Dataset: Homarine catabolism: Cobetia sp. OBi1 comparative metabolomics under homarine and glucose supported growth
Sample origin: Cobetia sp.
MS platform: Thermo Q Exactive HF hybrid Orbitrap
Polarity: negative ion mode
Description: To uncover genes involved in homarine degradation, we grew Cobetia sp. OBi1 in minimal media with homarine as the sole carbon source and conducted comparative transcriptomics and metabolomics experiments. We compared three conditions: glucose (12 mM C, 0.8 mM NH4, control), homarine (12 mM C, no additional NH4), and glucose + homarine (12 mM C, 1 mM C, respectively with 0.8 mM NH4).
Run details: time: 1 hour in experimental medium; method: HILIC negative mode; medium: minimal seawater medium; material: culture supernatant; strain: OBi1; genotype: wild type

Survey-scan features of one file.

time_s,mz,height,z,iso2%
482,186.078,2.9e5,-,-
482,147.067,2.4e5,-,-
482,161.083,1.4e5,-,-
482,190.073,1.3e5,-,-
482,133.040,1.3e5,-,-
482,156.056,1.0e5,-,-
482,116.024,9.9e4,-,-
482,200.094,9.2e4,-,-
482,116.071,7.9e4,-,-
482,123.019,7.2e4,-,-
484,61.001,3.0e5,-,-
484,144.056,1.8e5,-,-
484,195.906,1.1e5,-,-
484,96.008,1.1e5,-,-
484,326.189,8.2e4,-,-
484,122.975,5.9e4,-,-
485,92.024,5.2e5,-,-
485,65.013,5.0e5,-,-
485,110.975,4.4e5,-,-
485,68.013,4.0e5,-,-
485,66.009,2.4e5,-,-
485,162.067,2.2e5,-,-
485,179.035,1.7e5,-,-
485,93.008,1.6e5,-,-
485,362.919,1.4e5,-,-
485,201.077,7.7e4,-,-
485,129.030,6.8e4,-,-
486,227.058,1.2e5,-,-
486,284.942,1.1e5,-,-
486,188.101,8.4e4,-,-
487,93.044,2.9e5,-,-
487,148.112,1.6e5,-,-
487,239.140,9.5e4,-,-
487,239.096,8.3e4,-,-
488,124.121,4.6e5,-,-
488,166.050,9.8e4,-,-
488,117.928,9.6e4,-,-
488,154.087,9.4e4,-,-
488,299.093,7.3e4,-,-
490,135.029,2.6e5,-,-
